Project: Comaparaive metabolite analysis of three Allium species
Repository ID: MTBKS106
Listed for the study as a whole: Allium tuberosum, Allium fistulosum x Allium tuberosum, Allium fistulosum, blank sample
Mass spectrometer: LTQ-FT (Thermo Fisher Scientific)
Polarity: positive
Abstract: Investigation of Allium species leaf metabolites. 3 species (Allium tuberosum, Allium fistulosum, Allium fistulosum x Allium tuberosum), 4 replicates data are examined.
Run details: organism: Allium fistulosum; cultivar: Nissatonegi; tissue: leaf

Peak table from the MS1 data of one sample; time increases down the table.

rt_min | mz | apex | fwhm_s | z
46.39 | 391.109 | 1.0e5 | 32 | -
46.51 | 609.292 | 1.3e5 | 487 | -
46.54 | 235.181 | 7.1e5 | 14 | -
46.54 | 463.131 | 5.7e5 | 125 | -
46.69 | 601.426 | 9.7e4 | 13 | 1
46.72 | 235.181 | 6.4e5 | 15 | -
46.87 | 236.184 | 9.5e4 | 11 | 1
47.11 | 235.181 | 6.3e5 | 9 | -
47.14 | 380.034 | 2.3e5 | 9 | -
47.29 | 464.131 | 1.7e5 | 103 | -
47.32 | 235.181 | 7.7e5 | 29 | -
47.38 | 380.033 | 2.6e5 | 20 | 1
47.41 | 236.185 | 9.6e4 | 11 | 1
47.65 | 463.131 | 6.2e5 | 27 | -
47.68 | 537.151 | 3.0e5 | 531 | -
47.74 | 554.177 | 2.1e5 | 253 | -
47.77 | 235.181 | 8.1e5 | 35 | 1
47.80 | 380.033 | 2.5e5 | 9 | -
48.14 | 379.039 | 1.2e5 | 326 | -
48.20 | 236.184 | 1.2e5 | 33 | 1
48.29 | 380.033 | 2.5e5 | 26 | -
48.29 | 519.140 | 1.3e5 | 469 | -
48.29 | 376.032 | 8.6e4 | 24 | -
48.32 | 235.181 | 8.3e5 | 8 | 1
48.32 | 376.040 | 8.1e5 | 11 | -
48.32 | 463.132 | 6.5e5 | 170 | 1
48.45 | 609.292 | 1.2e5 | 17 | -
48.48 | 236.184 | 1.0e5 | 15 | -
48.60 | 235.181 | 8.4e5 | 42 | 1
48.60 | 376.039 | 7.8e5 | 13 | -
48.60 | 379.040 | 1.3e5 | 11 | 1
48.60 | 465.128 | 1.3e5 | 201 | -
48.75 | 380.033 | 2.5e5 | 29 | 1
48.81 | 609.292 | 1.3e5 | 20 | -
48.96 | 235.181 | 7.7e5 | 8 | 1
49.12 | 376.038 | 7.6e5 | 682 | -
49.12 | 380.033 | 2.6e5 | 20 | -
49.15 | 235.181 | 8.3e5 | 42 | 1
49.43 | 538.150 | 9.2e4 | 452 | -
49.49 | 236.185 | 1.2e5 | 15 | -
49.58 | 235.181 | 8.5e5 | 28 | -
49.58 | 380.033 | 2.8e5 | 43 | -
49.58 | 379.041 | 1.1e5 | 9 | -
49.64 | 599.412 | 1.1e5 | 42 | 1
49.80 | 235.181 | 8.1e5 | 7 | 1
49.80 | 465.128 | 1.2e5 | 67 | -
49.83 | 1140.663 | 9.4e4 | 531 | -
49.86 | 379.039 | 1.3e5 | 22 | -
49.89 | 236.184 | 1.3e5 | 16 | 1
49.95 | 376.040 | 7.1e5 | 9 | -
49.95 | 379.040 | 1.0e5 | 7 | -
50.04 | 1139.660 | 1.4e5 | 535 | -
50.10 | 380.033 | 2.8e5 | 52 | -
50.16 | 235.181 | 7.9e5 | 9 | 1
50.32 | 376.039 | 8.8e5 | 53 | -
50.32 | 235.181 | 8.7e5 | 8 | 1
50.32 | 619.439 | 9.5e4 | 11 | 1
50.35 | 667.179 | 1.2e5 | 379 | -
50.57 | 235.181 | 8.5e5 | 8 | -
50.69 | 379.039 | 1.3e5 | 38 | -
50.69 | 611.170 | 1.2e5 | 406 | -
50.69 | 376.033 | 1.0e5 | 61 | -
50.72 | 235.181 | 9.2e5 | 14 | -
50.86 | 235.181 | 9.2e5 | 28 | 1
51.12 | 376.039 | 9.0e5 | 22 | -
51.12 | 380.033 | 3.0e5 | 78 | -
51.29 | 235.181 | 9.8e5 | 16 | -
51.29 | 376.039 | 8.5e5 | 16 | -
51.29 | 619.438 | 2.3e5 | 14 | 1
51.39 | 703.216 | 1.1e5 | 353 | -
51.49 | 235.181 | 1.0e6 | 6 | 1
51.49 | 376.039 | 9.5e5 | 12 | -
51.49 | 378.035 | 7.8e5 | 812 | 1
51.56 | 235.181 | 9.8e5 | 8 | 1
51.65 | 235.181 | 9.7e5 | 26 | -
51.65 | 556.174 | 9.1e4 | 459 | -
51.72 | 235.181 | 9.7e5 | 8 | -
51.89 | 379.039 | 1.2e5 | 10 | -
52.06 | 376.039 | 8.6e5 | 30 | -
52.06 | 236.184 | 1.4e5 | 28 | -
52.09 | 554.177 | 2.6e5 | 354 | 1
52.09 | 702.217 | 2.3e5 | 441 | -
52.12 | 776.237 | 1.3e5 | 389 | -
52.33 | 235.181 | 9.7e5 | 48 | 1
52.33 | 379.039 | 1.3e5 | 32 | -
52.43 | 925.277 | 1.3e5 | 306 | -
52.46 | 380.033 | 2.5e5 | 18 | -
52.53 | 924.276 | 1.8e5 | 307 | -
52.59 | 380.033 | 2.2e5 | 8 | -
52.63 | 1125.692 | 1.4e5 | 393 | -
52.66 | 1272.742 | 9.3e4 | 156 | 1
52.73 | 236.184 | 1.4e5 | 28 | -
52.76 | 938.293 | 1.4e5 | 218 | -
52.76 | 945.206 | 1.0e5 | 129 | -
52.76 | 926.274 | 9.6e4 | 338 | 1
52.79 | 1271.738 | 1.1e5 | 162 | -
52.89 | 235.181 | 9.4e5 | 20 | 1
52.89 | 379.040 | 1.1e5 | 33 | 1
52.93 | 376.039 | 7.8e5 | 34 | -
53.09 | 380.035 | 2.0e5 | 12 | -
53.12 | 235.181 | 9.3e5 | 27 | -
53.12 | 376.039 | 7.2e5 | 18 | -
53.15 | 716.233 | 1.2e5 | 216 | -
53.29 | 583.417 | 1.2e5 | 14 | 1
53.32 | 599.412 | 2.3e6 | 14 | 1
53.32 | 599.401 | 5.0e5 | 14 | 1
53.32 | 601.427 | 2.0e5 | 14 | 1
53.32 | 615.407 | 1.1e5 | 14 | -
53.40 | 235.181 | 8.6e5 | 15 | 1
53.45 | 376.039 | 7.6e5 | 11 | -
53.45 | 379.040 | 1.2e5 | 21 | -
53.54 | 380.033 | 2.0e5 | 10 | -
53.59 | 376.039 | 6.9e5 | 7 | -
53.59 | 236.184 | 1.3e5 | 22 | -
53.67 | 376.039 | 5.6e5 | 8 | -
53.70 | 615.407 | 1.4e5 | 22 | -
53.72 | 599.411 | 3.3e6 | 16 | 1
53.72 | 583.417 | 1.4e5 | 16 | 1
53.75 | 599.401 | 6.8e5 | 17 | 1
53.80 | 599.431 | 1.1e5 | 19 | 1
53.85 | 617.423 | 1.9e5 | 24 | 1
53.88 | 378.036 | 5.3e5 | 10 | 1
53.94 | 376.039 | 6.4e5 | 13 | -
53.99 | 379.040 | 1.0e5 | 15 | -
54.02 | 235.181 | 9.1e5 | 15 | 1
54.10 | 378.036 | 5.7e5 | 12 | 1
54.13 | 282.280 | 1.2e5 | 7 | -
54.16 | 235.181 | 9.6e5 | 33 | 1
54.16 | 376.039 | 7.6e5 | 21 | -
54.16 | 1124.689 | 4.6e5 | 360 | -
54.19 | 380.033 | 2.2e5 | 22 | -
54.22 | 282.280 | 2.1e5 | 9 | 1
54.22 | 1271.740 | 9.5e4 | 70 | -
54.22 | 945.207 | 8.9e4 | 70 | 1
54.40 | 376.039 | 7.4e5 | 28 | -
54.40 | 1123.685 | 6.8e5 | 399 | -
54.40 | 380.033 | 2.3e5 | 19 | 1
54.51 | 236.184 | 1.4e5 | 28 | -
54.51 | 939.293 | 9.6e4 | 220 | -
54.65 | 235.181 | 8.5e5 | 12 | -
54.65 | 850.257 | 8.7e4 | 268 | -
54.74 | 235.181 | 9.3e5 | 7 | -
54.74 | 380.033 | 2.1e5 | 24 | -
54.77 | 628.198 | 4.1e5 | 271 | -
54.77 | 642.214 | 2.1e5 | 196 | -
54.77 | 379.040 | 1.0e5 | 13 | -
54.93 | 235.181 | 9.0e5 | 14 | -
54.93 | 1123.648 | 1.2e5 | 397 | -
54.93 | 630.195 | 1.2e5 | 126 | -
54.96 | 629.197 | 1.5e5 | 297 | -
55.09 | 376.038 | 1.1e6 | 6 | 1
55.09 | 380.033 | 4.1e5 | 13 | 1
55.09 | 540.614 | 4.0e5 | 14 | 3
55.09 | 810.402 | 2.8e5 | 7 | 2
55.09 | 308.001 | 2.0e5 | 7 | -
55.09 | 379.039 | 1.8e5 | 9 | -
55.09 | 610.276 | 1.6e5 | 19 | -
55.09 | 540.605 | 1.1e5 | 13 | 3
55.11 | 235.181 | 8.8e5 | 10 | 1
55.13 | 376.040 | 1.1e6 | 7 | 1
55.13 | 309.999 | 3.0e5 | 9 | -
55.20 | 380.033 | 1.9e5 | 7 | -
55.25 | 235.181 | 6.9e5 | 17 | -
55.25 | 376.040 | 4.2e5 | 8 | -
55.27 | 308.001 | 7.9e5 | 38 | 1
55.27 | 311.995 | 2.9e5 | 41 | 1
55.41 | 309.998 | 6.7e5 | 24 | 1
55.51 | 235.181 | 3.2e5 | 6 | -
55.65 | 311.002 | 8.9e4 | 6 | -
55.67 | 235.181 | 3.5e5 | 18 | 1
55.83 | 309.998 | 9.7e5 | 41 | 1
55.83 | 609.272 | 5.7e5 | 17 | -
55.83 | 235.181 | 4.9e5 | 15 | 1
55.83 | 611.288 | 1.9e5 | 85 | -
55.83 | 309.004 | 1.2e5 | 17 | -
55.90 | 265.954 | 1.2e5 | 11 | -
56.00 | 235.181 | 2.7e5 | 10 | -
56.00 | 311.996 | 1.7e5 | 6 | -
56.14 | 311.996 | 2.7e5 | 8 | -
56.26 | 308.001 | 9.0e5 | 48 | -
56.26 | 311.995 | 3.2e5 | 10 | 1
56.26 | 311.001 | 1.2e5 | 13 | -
56.26 | 265.954 | 1.0e5 | 7 | -
56.32 | 376.039 | 8.8e4 | 14 | -
56.35 | 311.995 | 2.3e5 | 30 | -
56.40 | 309.998 | 5.7e5 | 11 | -
56.47 | 311.996 | 2.0e5 | 7 | -
56.61 | 308.001 | 5.2e5 | 4 | -
56.63 | 309.998 | 5.6e5 | 14 | -
56.63 | 311.996 | 2.1e5 | 6 | -
56.63 | 611.289 | 1.1e5 | 14 | -
56.75 | 308.002 | 5.1e5 | 10 | -
56.80 | 376.038 | 8.9e4 | 14 | -
56.89 | 309.999 | 5.5e5 | 6 | -
56.89 | 376.039 | 9.3e4 | 6 | -
